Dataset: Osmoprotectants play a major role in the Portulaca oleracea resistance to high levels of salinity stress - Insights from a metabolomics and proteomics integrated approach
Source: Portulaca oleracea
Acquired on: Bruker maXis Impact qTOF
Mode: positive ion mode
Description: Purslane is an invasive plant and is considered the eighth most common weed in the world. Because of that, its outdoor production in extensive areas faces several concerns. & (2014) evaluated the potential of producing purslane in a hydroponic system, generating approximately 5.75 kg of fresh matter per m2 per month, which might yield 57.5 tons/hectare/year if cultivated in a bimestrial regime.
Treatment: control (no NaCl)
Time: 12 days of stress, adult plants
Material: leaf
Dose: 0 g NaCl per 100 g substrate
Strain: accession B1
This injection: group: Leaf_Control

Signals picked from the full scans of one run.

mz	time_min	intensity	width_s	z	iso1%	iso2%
122.9	0.84	7.5e3	2	-	-	-
322.9	0.84	6.4e3	2	-	-	-
290.8	0.85	1.2e4	2	-	-	-
274.9	0.85	3.7e3	2	-	-	-
292.8	0.85	3.5e3	2	-	-	-
156.0	0.86	3.1e3	3	-	-	-
219.0	0.90	6.6e3	2	-	-	-
249.0	0.90	3.9e3	2	-	-	-
304.1	0.91	5.6e3	3	-	-	-
203.1	0.91	3.9e3	2	-	-	-
286.1	0.91	3.2e3	3	-	-	-
335.0	0.92	1.1e4	1	-	-	-
181.1	0.92	1.2e4	3	-	-	-
134.0	0.93	1.4e4	3	-	-	-
279.0	0.93	7.4e3	5	-	-	-
184.1	0.93	6.9e3	5	-	-	-
104.1	0.93	6.0e4	3	1	5	-
414.9	0.93	3.0e3	3	-	-	-
335.1	0.94	1.6e4	3	1	13	-
243.0	0.94	3.4e3	3	-	-	-
197.0	0.95	1.1e4	2	-	-	-
117.0	0.95	5.0e3	3	-	-	-
416.9	0.95	3.0e3	3	-	-	-
99.0	0.95	1.4e5	3	-	-	-
141.1	0.97	3.2e3	4	-	-	-
193.1	0.97	8.1e3	1	-	-	-
261.0	0.98	1.1e4	4	-	-	-
258.1	0.98	4.4e3	2	-	-	-
225.0	0.98	3.1e3	4	-	-	-
195.1	0.98	2.1e4	1	1	14	-
328.1	0.98	3.5e3	2	-	-	-
130.0	0.99	1.2e4	3	-	-	-
293.1	0.99	6.4e3	2	1	22	-
84.0	0.99	5.9e3	3	-	-	-
102.1	0.99	4.8e3	3	-	-	-
148.1	1.00	2.7e4	3	1	6	-
324.0	1.00	5.0e3	5	1	26	-
177.1	1.00	5.0e3	3	-	-	-
81.0	1.00	3.9e3	4	-	-	-
187.0	1.00	3.5e3	4	-	-	-
109.0	1.01	1.0e4	3	-	-	-
198.1	1.01	9.8e3	5	-	-	-
325.1	1.01	9.5e3	1	1	22	-
99.0	1.01	3.6e3	4	-	-	-
428.1	1.01	3.2e3	2	-	-	-
306.0	1.01	3.2e3	6	-	-	-
193.1	1.01	8.4e3	5	-	-	-
228.1	1.01	3.6e3	6	-	-	-
145.0	1.02	5.2e4	4	1	7	-
289.1	1.02	4.2e3	3	-	-	-
444.0	1.02	3.4e3	3	-	-	-
163.1	1.02	5.8e4	3	1	8	-
127.0	1.02	2.5e4	4	1	9	-
180.1	1.02	1.7e4	4	-	-	-
85.0	1.02	1.4e4	5	-	-	-
325.1	1.02	1.1e4	2	1	19	-
414.0	1.02	6.0e3	4	1	25	-
157.0	1.02	5.0e3	6	-	-	-
322.0	1.02	4.0e3	4	-	-	-
247.1	1.03	5.9e3	3	-	-	-
175.1	1.03	5.0e3	4	-	-	-
173.0	1.03	4.2e3	3	-	-	-
97.0	1.03	6.5e3	4	-	-	-
203.1	1.04	8.7e3	4	-	-	-
224.1	1.08	6.6e3	8	-	-	-
242.1	1.12	6.9e3	5	-	-	-
116.1	1.13	1.1e4	3	-	-	-
138.1	1.14	2.4e4	2	1	12	-
189.0	1.16	2.6e4	9	1	9	-
247.0	1.16	1.1e4	5	-	-	-
161.0	1.17	4.6e3	6	-	-	-
207.0	1.17	5.5e3	9	-	-	-
153.1	1.19	7.0e3	3	-	-	-
702.3	1.19	4.3e3	3	1	46	-
163.1	1.20	1.6e4	3	-	-	-
325.1	1.20	9.5e3	3	1	20	-
127.0	1.20	5.9e3	3	-	-	-
360.1	1.21	1.8e4	3	1	17	-
145.0	1.21	1.0e4	3	-	-	-
113.1	1.21	3.0e3	2	-	-	-
396.0	1.22	3.1e3	4	-	-	-
224.1	1.22	1.3e4	5	1	18	-
365.1	1.34	4.1e3	13	-	-	-
278.0	1.40	4.3e3	1	-	-	-
278.0	1.42	5.9e3	1	-	-	-
117.0	1.44	3.7e3	5	-	-	-
322.0	1.44	3.4e3	6	-	-	-
278.0	1.44	6.3e3	4	-	-	-
89.0	1.45	6.6e3	5	-	-	-
157.0	1.45	4.6e3	7	-	-	-
323.0	1.45	3.7e3	7	-	-	-
135.0	1.47	3.4e3	5	-	-	-
210.1	1.49	3.8e3	4	-	-	-
175.0	1.50	4.2e3	5	-	-	-
343.1	1.69	7.7e3	5	1	19	-
522.2	1.69	5.6e3	5	1	29	-
527.2	1.69	4.2e3	5	-	-	-
325.1	1.70	5.1e3	5	-	-	-
275.1	1.72	4.5e3	3	-	-	-
407.0	2.47	3.8e3	2	-	-	-
439.0	2.51	5.8e3	10	-	-	-
409.0	2.52	3.9e3	9	-	-	-
385.1	2.54	3.6e3	6	-	-	-
129.0	2.55	5.7e4	7	-	-	-
438.0	2.55	1.1e4	10	-	-	-
394.0	2.55	1.0e4	10	-	-	-
175.0	2.55	9.7e4	7	1	7	-
193.0	2.55	5.8e4	6	1	8	-
139.0	2.55	3.9e4	6	-	-	-
157.0	2.55	2.8e4	7	1	9	-
147.0	2.56	4.2e4	7	1	7	-
210.1	2.56	3.4e4	8	1	8	-
111.0	2.56	1.3e4	7	-	-	-
308.0	2.56	4.4e3	7	-	-	-
130.0	2.58	4.7e3	6	-	-	-
215.0	2.58	1.8e4	12	-	-	-
402.1	2.59	8.1e3	9	-	-	-
407.0	2.63	4.0e3	5	-	-	-
154.1	2.65	3.6e3	4	-	-	-
187.0	2.73	3.7e3	7	-	-	-
227.0	2.74	5.2e3	7	-	-	-
222.1	2.75	6.0e3	8	-	-	-
121.1	3.43	5.5e3	261	-	-	-
137.1	3.65	2.0e4	9	-	-	-
168.1	3.65	1.3e4	9	1	13	-
224.1	4.75	2.1e4	20	-	-	-
225.1	4.77	3.8e3	13	-	-	-
664.1	4.86	6.0e3	3	1	33	-
532.2	5.09	3.3e3	6	-	-	-
268.1	5.29	4.6e3	3	-	-	-
664.2	5.34	5.3e3	3	-	-	-
180.1	5.35	5.3e3	4	-	-	-
194.1	5.37	9.8e3	21	-	-	-
664.2	5.65	4.1e3	3	-	-	-
796.3	5.74	4.6e3	4	1	40	-
287.1	5.75	3.9e3	4	-	-	-
120.1	5.92	5.8e3	4	-	-	-
166.1	5.93	3.2e3	4	-	-	-
796.3	5.95	3.9e3	3	-	-	-
325.1	5.96	3.3e3	4	-	-	-
164.1	6.06	1.2e4	4	-	-	-
436.1	6.13	1.0e4	3	1	22	-
274.1	6.13	3.1e3	3	-	-	-
622.2	6.24	3.8e3	3	-	-	-
343.1	6.30	4.6e3	3	-	-	-
496.2	6.37	3.3e3	3	-	-	-
622.2	6.40	4.2e4	3	1	32	14
171.1	6.40	3.9e3	3	-	-	-
620.2	6.41	3.1e3	3	-	-	-
355.1	6.45	5.2e3	3	-	-	-
182.1	6.45	3.8e3	3	-	-	-
355.1	6.49	4.2e3	6	-	-	-
339.1	6.50	1.1e4	6	-	-	-
686.2	6.50	3.1e3	5	1	66	-
180.1	6.51	4.7e3	5	-	-	-
334.1	6.51	1.2e5	4	1	16	2
179.1	6.51	3.3e3	4	-	-	-
155.1	6.52	2.5e4	4	-	-	-
317.1	6.52	1.0e4	4	1	21	-
650.3	6.52	9.9e3	4	1	32	18
263.1	6.52	9.5e3	3	1	20	-
145.0	6.52	4.1e3	3	-	-	-
1002.3	6.52	3.6e3	4	-	-	-
137.1	6.52	2.2e4	4	1	14	-
281.1	6.52	8.0e3	4	-	-	-
332.1	6.53	4.2e3	3	-	-	-
221.1	6.53	3.6e3	4	-	-	-
1003.3	6.54	3.1e3	4	-	-	-
655.2	6.55	4.7e3	5	-	-	-
252.2	6.56	3.5e3	8	-	-	-
163.0	6.61	8.0e3	4	-	-	-
433.1	6.79	3.4e3	3	1	40	-
239.1	6.79	4.5e3	4	-	-	-
375.1	6.80	3.2e3	3	-	-	-
147.0	6.87	4.2e3	4	-	-	-
188.1	6.91	1.6e4	3	1	14	-
205.1	6.91	4.4e3	3	-	-	-
121.1	6.95	5.7e3	108	-	-	-
323.1	6.97	4.4e3	3	-	-	-
318.2	6.98	4.8e3	3	-	-	-
283.2	7.13	5.2e3	3	-	-	-
374.1	7.22	3.2e3	4	-	-	-
147.0	7.23	9.9e3	8	-	-	-
194.1	7.28	4.0e3	5	-	-	-
360.1	7.36	3.9e3	4	-	-	-
223.1	7.38	4.2e3	4	-	-	-
255.1	7.39	6.7e3	3	-	-	-
434.2	7.40	4.3e3	3	-	-	-
121.1	7.40	6.1e3	299	-	-	-
163.0	7.42	4.0e3	4	-	-	-
177.1	7.43	3.7e3	6	-	-	-
147.0	7.47	5.2e3	4	-	-	-
372.1	7.51	5.2e3	4	-	-	-
388.1	7.51	3.7e3	4	-	-	-
350.1	7.52	2.1e5	3	1	17	5
333.1	7.52	8.8e3	3	-	-	-
699.2	7.52	2.4e4	2	1	39	18
106.1	7.52	2.0e4	3	1	10	-
174.1	7.52	1.5e4	3	1	15	-
160.0	7.52	1.5e4	3	1	10	-
